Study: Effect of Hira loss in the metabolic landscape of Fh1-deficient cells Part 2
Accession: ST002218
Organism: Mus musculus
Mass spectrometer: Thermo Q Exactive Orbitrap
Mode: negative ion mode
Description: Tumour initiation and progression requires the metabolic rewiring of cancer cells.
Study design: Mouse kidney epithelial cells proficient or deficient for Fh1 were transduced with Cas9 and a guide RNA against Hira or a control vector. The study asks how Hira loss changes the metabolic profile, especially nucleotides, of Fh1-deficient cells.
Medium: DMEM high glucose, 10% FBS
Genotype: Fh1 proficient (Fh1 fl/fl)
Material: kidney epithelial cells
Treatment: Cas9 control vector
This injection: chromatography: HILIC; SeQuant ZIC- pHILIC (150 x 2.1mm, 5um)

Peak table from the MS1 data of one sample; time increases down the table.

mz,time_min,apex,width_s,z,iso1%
406.035,13.92,8.5e4,96,-,-
292.924,13.94,6.4e5,44,-,-
111.009,13.96,1.1e6,23,1,6
129.056,13.96,4.2e5,192,1,8
191.011,13.96,1.8e5,24,-,-
219.164,13.96,1.2e5,110,-,-
73.030,13.98,8.5e5,29,-,-
87.009,13.98,5.0e5,10,-,-
102.056,13.98,3.0e5,66,-,-
205.035,13.98,1.8e5,10,-,-
334.880,13.98,1.1e5,44,-,-
579.955,14.04,3.4e5,20,-,-
503.945,14.04,2.2e5,24,-,-
251.470,14.06,3.0e5,22,2,27
601.938,14.09,2.3e5,23,-,-
370.021,14.09,9.7e4,10,-,-
158.925,14.09,8.2e4,19,-,-
84.009,14.13,7.8e5,29,-,-
699.914,14.13,1.5e5,19,-,-
503.961,14.13,1.3e5,19,-,-
117.019,14.15,7.9e5,55,-,-
422.088,14.15,1.8e5,9,-,-
198.918,14.15,1.3e5,149,-,-
677.932,14.17,9.5e4,19,-,-
91.040,14.19,3.3e5,57,-,-
121.051,14.19,8.4e4,74,-,-
89.025,14.21,1.0e6,20,1,5
153.067,14.21,2.6e5,14,-,-
96.960,14.23,1.1e6,20,-,-
85.030,14.23,4.6e5,18,-,-
223.134,14.23,8.6e4,277,-,-
78.959,14.25,5.1e5,20,-,-
87.009,14.25,4.8e5,18,-,-
191.012,14.28,1.5e5,40,-,-
89.025,14.30,1.1e6,6,-,-
191.011,14.32,1.2e5,30,-,-
314.906,14.34,3.9e5,114,-,-
147.030,14.34,3.5e5,6,-,-
100.986,14.34,2.9e5,76,-,-
698.987,14.40,2.6e5,9,-,-
796.964,14.40,1.1e5,9,-,-
556.926,14.40,8.9e4,39,-,-
84.009,14.42,6.8e5,8,-,-
601.010,14.42,3.1e5,10,1,17
458.949,14.42,1.3e5,61,-,-
289.010,14.42,9.7e4,10,-,-
116.929,14.44,5.9e5,57,-,-
98.967,14.47,2.7e5,22,-,-
101.024,14.53,4.5e5,218,-,-
111.009,14.55,8.3e5,14,-,-
98.025,14.57,7.8e5,22,-,-
96.960,14.57,6.4e5,19,-,-
116.929,14.57,6.0e5,8,-,-
87.009,14.57,4.9e5,16,-,-
191.011,14.57,1.0e5,37,-,-
73.030,14.59,8.3e5,37,-,-
85.030,14.59,4.7e5,19,-,-
339.992,14.59,1.3e5,50,-,-
434.865,14.59,1.2e5,104,-,-
84.009,14.64,6.8e5,14,1,4
87.009,14.66,4.6e5,9,-,-
91.040,14.66,3.3e5,22,-,-
360.971,14.66,1.1e5,80,-,-
100.986,14.68,3.0e5,14,-,-
521.984,14.70,1.0e6,36,-,-
543.951,14.70,1.7e5,34,-,-
78.959,14.72,3.9e5,20,-,-
94.981,14.74,7.7e5,41,-,-
117.019,14.74,7.3e5,6,-,-
254.913,14.74,2.6e5,82,-,-
116.929,14.76,9.1e5,25,-,-
111.009,14.76,7.8e5,11,-,-
274.873,14.76,1.8e5,43,-,-
136.962,14.76,1.1e5,211,-,-
158.082,14.76,9.7e4,275,-,-
84.009,14.81,7.0e5,14,-,-
522.987,14.81,1.1e5,34,-,-
358.870,14.83,9.5e4,36,-,-
220.900,14.85,1.2e5,83,-,-
87.009,14.87,4.7e5,19,-,-
85.030,14.87,4.5e5,17,-,-
117.019,14.89,7.3e5,123,-,-
192.920,14.89,8.6e4,38,-,-
111.009,14.93,7.2e5,17,-,-
238.911,14.95,1.4e5,75,-,-
98.025,14.98,7.2e5,10,-,-
78.959,14.98,3.1e5,8,-,-
98.967,14.98,2.8e5,77,-,-
260.892,14.98,1.3e5,45,-,-
85.030,15.00,4.5e5,6,1,6
89.025,15.02,1.1e6,24,-,-
174.947,15.04,2.0e5,107,-,-
323.146,15.06,1.4e5,14,-,-
209.009,15.06,8.5e4,8,-,-
84.009,15.08,6.9e5,22,-,-
78.959,15.08,3.1e5,9,-,-
191.011,15.08,9.1e4,16,-,-
112.937,15.08,8.3e4,33,-,-
116.929,15.10,1.0e6,9,-,-
152.927,15.10,9.9e4,89,-,-
85.030,15.14,4.4e5,22,-,-
87.009,15.21,4.9e5,11,-,-
143.916,15.21,9.3e4,52,-,-
140.072,15.23,1.8e5,155,-,-
146.046,15.23,8.1e4,24,-,-
237.125,15.25,1.1e6,183,1,13
78.959,15.25,3.0e5,14,-,-
385.016,15.25,2.3e5,15,-,-
243.075,15.25,2.1e5,13,-,-
313.186,15.25,1.8e5,13,-,-
195.906,15.25,1.6e5,48,-,-
287.039,15.25,1.5e5,14,-,-
195.051,15.25,1.5e5,15,-,-
241.145,15.25,1.5e5,161,-,-
185.091,15.25,1.4e5,10,-,-
115.921,15.25,9.5e4,10,-,-
433.145,15.25,8.7e4,9,-,-
194.906,15.27,8.8e5,97,-,-
265.057,15.27,6.1e5,14,1,8
216.928,15.27,5.9e5,112,-,-
169.098,15.27,5.6e5,19,1,9
285.135,15.27,3.4e5,232,-,-
203.089,15.27,9.0e4,13,-,-
319.064,15.27,8.5e4,9,-,-
293.176,15.29,3.2e5,191,-,-
103.999,15.29,2.1e5,103,-,-
98.025,15.31,7.5e5,17,-,-
336.888,15.31,2.5e5,90,-,-
428.017,15.31,9.3e4,92,-,-
184.061,15.33,8.4e4,167,-,-
87.009,15.36,4.5e5,10,-,-
116.929,15.42,9.8e5,10,-,-
111.009,15.42,5.1e5,9,-,-
96.960,15.46,1.9e5,76,-,-
89.025,15.48,1.0e6,18,-,-
87.009,15.48,4.5e5,5,-,-
98.025,15.50,7.1e5,10,-,-
117.929,15.50,1.2e5,152,-,-
134.895,15.50,8.6e4,28,-,-
116.929,15.53,1.1e6,29,-,-
78.959,15.53,2.8e5,18,-,-
260.892,15.53,1.0e5,15,-,-
94.030,15.53,9.6e4,256,-,-
87.009,15.55,4.7e5,16,-,-
112.937,15.55,4.0e5,9,-,-
94.993,15.57,2.9e5,90,-,-
98.025,15.59,6.8e5,6,-,-
196.976,15.59,1.6e5,10,-,-
116.929,15.63,7.8e5,24,-,-
137.036,15.63,9.4e4,224,-,-
467.176,15.65,1.1e5,11,-,-
156.078,15.65,8.7e4,13,-,-
131.083,15.67,7.8e5,14,1,7
84.009,15.67,6.8e5,15,-,-
293.064,15.67,4.7e5,15,1,6
271.082,15.67,4.6e5,15,1,7
347.216,15.67,2.0e5,9,-,-
445.193,15.67,1.7e5,11,-,-
384.193,15.67,1.2e5,13,-,-
174.102,15.67,1.1e5,13,-,-
73.030,15.69,7.6e5,29,-,-
195.086,15.69,5.3e5,15,1,9
369.198,15.69,2.3e5,9,1,14
235.079,15.69,1.1e5,18,-,-
413.023,15.69,1.1e5,19,-,-
369.059,15.69,1.0e5,16,-,-
219.166,15.69,9.3e4,89,-,-
89.025,15.72,9.8e5,21,-,-
315.046,15.72,1.7e5,16,-,-
178.060,15.72,1.1e5,16,-,-
391.041,15.74,1.7e5,16,-,-
94.981,15.76,9.6e5,177,-,-
238.109,15.78,1.2e5,211,-,-
116.929,15.80,7.6e5,10,-,-
73.030,15.82,7.7e5,6,-,-
87.009,15.84,4.2e5,5,-,-
106.041,15.84,8.2e4,15,-,-
111.009,15.90,3.4e5,29,-,-
78.959,15.93,2.4e5,11,-,-
89.025,15.97,9.6e5,6,-,-
220.900,15.97,1.1e5,107,-,-
98.967,15.99,2.4e5,14,-,-
238.911,15.99,1.4e5,112,-,-
286.013,15.99,1.3e5,111,-,-
219.165,15.99,9.8e4,131,-,-
168.050,16.01,9.7e4,241,-,-
116.929,16.05,8.7e5,14,-,-
118.952,16.05,1.9e5,229,-,-
89.025,16.07,1.0e6,36,-,-
73.030,16.07,7.6e5,13,-,-
428.017,16.07,8.1e4,43,-,-
80.917,16.10,1.7e5,121,-,-
103.015,16.10,1.2e5,235,-,-
116.929,16.16,8.8e5,5,-,-
98.025,16.20,7.3e5,20,-,-
84.009,16.20,6.7e5,27,-,-
85.030,16.20,4.3e5,22,-,-
87.009,16.22,4.4e5,10,-,-
98.025,16.27,6.9e5,6,-,-
112.052,16.27,3.6e5,52,-,-
176.942,16.27,1.2e5,112,-,-
78.959,16.29,2.3e5,10,-,-
192.920,16.29,9.8e4,105,-,-
93.001,16.31,2.5e5,279,-,-
136.950,16.31,1.1e5,93,-,-
121.051,16.31,9.1e4,159,-,-
116.929,16.35,8.5e5,18,-,-
78.919,16.37,1.7e5,121,-,-
102.056,16.39,2.8e5,181,-,-
98.025,16.44,7.3e5,11,-,-
120.046,16.44,1.1e5,278,-,-
85.030,16.46,4.3e5,14,-,-
156.949,16.50,9.8e4,117,-,-
87.009,16.52,4.4e5,5,-,-
73.030,16.56,7.6e5,6,-,-
78.959,16.56,2.3e5,6,-,-
116.929,16.59,8.4e5,26,-,-
99.926,16.59,1.5e5,6,-,-
84.009,16.61,6.1e5,10,-,-
98.967,16.61,2.4e5,101,-,-
219.167,16.63,8.7e4,106,-,-
84.009,16.65,5.6e5,13,-,-
73.030,16.67,7.3e5,14,-,-
78.959,16.69,1.9e5,6,-,-
167.058,16.78,1.3e5,273,-,-
85.030,16.80,4.5e5,40,-,-
80.965,16.80,2.6e5,52,-,-
73.030,16.82,7.1e5,5,-,-
98.025,16.84,6.9e5,38,-,-
219.187,16.84,1.2e5,263,-,-
112.052,16.86,3.4e5,64,-,-
101.059,16.88,1.5e5,6,-,-
117.019,16.95,5.9e5,6,-,-
74.994,16.95,9.0e4,190,-,-
78.959,16.99,1.8e5,12,-,-
260.892,17.01,1.4e5,110,-,-
116.929,17.05,5.6e5,8,-,-
239.140,17.08,4.1e5,209,-,-
90.971,17.08,2.7e5,248,-,-
142.917,17.08,1.3e5,116,-,-
73.030,17.12,7.4e5,18,-,-
109.041,17.12,1.4e5,22,-,-
106.041,17.12,1.1e5,6,-,-
92.025,17.12,1.0e5,277,-,-
78.959,17.14,1.9e5,5,-,-
87.009,17.16,4.4e5,79,-,-
73.030,17.18,7.1e5,15,-,-
140.966,17.18,8.9e4,115,-,-
84.009,17.20,6.5e5,27,-,-
100.986,17.25,4.8e5,148,-,-
156.943,17.29,1.3e5,110,-,-
78.959,17.33,1.5e5,8,-,-
116.929,17.35,8.4e5,33,-,-
143.916,17.35,6.1e5,5,-,-
99.926,17.35,3.4e5,5,-,-
164.035,17.35,1.6e5,192,-,-
105.936,17.35,1.5e5,6,-,-
206.047,17.42,1.1e5,112,-,-
129.056,17.44,3.9e5,40,-,-
140.919,17.44,1.3e5,119,-,-
120.972,17.46,1.2e5,93,-,-
180.958,17.46,1.0e5,83,-,-
98.025,17.50,7.0e5,9,-,-
78.959,17.52,1.4e5,17,-,-
300.885,17.52,8.7e4,89,-,-
94.993,17.57,5.5e5,114,-,-
129.056,17.57,3.5e5,6,-,-
158.944,17.61,3.1e5,111,-,-
224.916,17.63,3.8e5,56,-,-
264.909,17.65,2.8e5,17,-,-
370.873,17.65,2.4e5,6,-,-
330.881,17.65,2.4e5,8,-,-
146.966,17.65,1.6e5,5,-,-
266.929,17.65,1.1e5,14,-,-
246.930,17.65,9.7e4,29,-,-
328.880,17.65,8.8e4,9,-,-
372.894,17.65,8.7e4,11,-,-
436.845,17.67,2.8e5,6,-,-
376.866,17.67,2.0e5,5,-,-
92.022,17.67,2.0e5,65,-,-
564.791,17.67,1.4e5,5,-,-
458.827,17.67,1.3e5,5,-,-
99.045,17.67,1.1e5,9,-,-
356.885,17.67,8.7e4,4,-,-
117.019,17.69,6.7e5,51,-,-
91.040,17.69,3.3e5,178,-,-
80.965,17.69,2.6e5,40,-,-
396.861,17.69,1.4e5,5,-,-
101.981,17.69,1.0e5,5,-,-
641.776,17.69,9.4e4,8,-,-
98.025,17.72,6.9e5,49,-,-
121.030,17.74,1.2e6,34,-,-
89.025,17.74,1.0e6,75,1,5
96.988,17.74,7.3e5,4,-,-
129.056,17.74,4.1e5,10,-,-
124.040,17.74,1.0e5,276,-,-
73.030,17.76,7.8e5,43,-,-
100.982,17.76,2.4e5,4,-,-
149.097,17.76,1.2e5,279,-,-
200.958,17.76,9.8e4,23,-,-
146.013,17.76,9.4e4,252,-,-
162.951,17.80,6.3e5,17,-,-
130.087,17.80,2.4e5,131,-,-
100.982,17.82,4.0e5,7,-,-
182.923,17.82,2.5e5,4,-,-
145.979,17.84,6.1e5,16,-,-
185.971,17.84,5.9e5,20,-,-
246.898,17.84,5.0e5,19,-,-
124.972,17.84,4.1e5,9,-,-
188.925,17.84,1.6e5,18,-,-
166.936,17.84,1.2e5,7,-,-
188.930,17.86,8.4e5,9,-,-
168.962,17.86,7.6e5,20,-,-
228.958,17.86,7.2e5,16,-,-
431.869,17.86,6.1e5,16,-,-
486.855,17.86,4.5e5,9,-,-
122.963,17.86,4.4e5,9,-,-
359.892,17.86,3.7e5,11,-,-
400.833,17.86,3.5e5,13,-,-
74.991,17.86,3.1e5,7,-,-
377.910,17.86,3.0e5,6,-,-
162.947,17.86,2.8e5,11,-,-
206.945,17.86,1.5e5,19,-,-
166.981,17.86,9.2e4,6,-,-
621.816,17.88,9.2e5,11,-,-
237.932,17.88,9.1e5,18,-,-
489.854,17.88,8.2e5,11,-,-
686.278,17.88,7.7e5,13,-,-
813.736,17.88,7.6e5,13,-,-
719.264,17.88,6.7e5,15,-,-
297.915,17.88,6.5e5,13,-,-
780.761,17.88,6.2e5,11,-,-
633.295,17.88,6.1e5,10,-,-
727.780,17.88,5.7e5,11,-,-
754.082,17.88,5.5e5,8,-,-
303.909,17.88,5.4e5,10,-,-
580.313,17.88,5.0e5,10,2,106
168.973,17.88,4.6e5,23,-,-
244.963,17.88,4.3e5,9,-,-
230.947,17.88,3.9e5,11,-,-
683.440,17.88,3.8e5,10,-,-
574.820,17.88,3.8e5,10,-,-
381.880,17.88,3.5e5,12,-,-
383.890,17.88,3.2e5,14,-,-
100.975,17.88,2.8e5,11,-,-
100.979,17.88,1.6e5,16,-,-
91.641,17.88,1.6e5,11,-,-
101.013,17.88,1.3e5,19,-,-
707.771,17.90,1.0e6,11,-,-
897.707,17.90,9.8e5,9,-,-
674.798,17.90,8.1e5,14,-,-
864.718,17.90,7.6e5,10,-,-
191.950,17.90,6.2e5,18,-,-
833.745,17.90,6.1e5,10,-,-
663.807,17.90,5.9e5,11,-,-
866.717,17.90,5.8e5,13,-,-
588.836,17.90,5.7e5,14,-,-
100.002,17.90,5.6e5,11,-,-
845.224,17.90,5.0e5,6,-,-
800.771,17.90,4.9e5,8,-,-
165.973,17.90,4.5e5,9,-,-
138.999,17.90,4.1e5,13,-,-
186.972,17.90,4.1e5,21,-,-
822.755,17.90,4.1e5,9,-,-
732.091,17.90,3.6e5,10,-,-
811.763,17.90,3.5e5,10,-,-
352.863,17.90,3.3e5,15,-,-
83.726,17.90,1.8e5,15,-,-
180.961,17.90,1.6e5,20,-,-
169.968,17.90,1.4e5,15,-,-
163.994,17.90,1.1e5,19,-,-
182.989,17.92,1.1e6,21,-,-
388.888,17.92,1.1e6,14,-,-
250.940,17.92,1.0e6,19,-,-
150.962,17.92,1.0e6,21,-,-
666.281,17.92,1.0e6,11,2,65
760.753,17.92,9.9e5,8,-,-
537.833,17.92,8.7e5,13,-,-
749.762,17.92,8.6e5,10,-,-
522.865,17.92,6.9e5,15,-,-
792.242,17.92,6.8e5,9,-,-
142.996,17.92,6.6e5,14,-,-
180.926,17.92,6.5e5,16,-,-
555.826,17.92,6.1e5,6,-,-
495.842,17.92,6.1e5,9,-,-
825.228,17.92,6.1e5,9,-,-
716.790,17.92,5.9e5,10,-,-
82.974,17.92,5.3e5,16,-,-
789.405,17.92,4.9e5,10,-,-
293.920,17.92,4.7e5,10,-,-
454.352,17.92,4.5e5,14,-,-
747.789,17.92,4.3e5,8,-,-
231.943,17.92,4.1e5,8,-,-
253.927,17.92,4.1e5,10,-,-
767.416,17.92,3.9e5,8,-,-
187.955,17.92,3.1e5,16,-,-
100.220,17.92,3.0e5,13,-,-
183.984,17.92,2.6e5,10,-,-
82.973,17.92,1.7e5,24,-,-
73.728,17.92,1.7e5,15,-,-
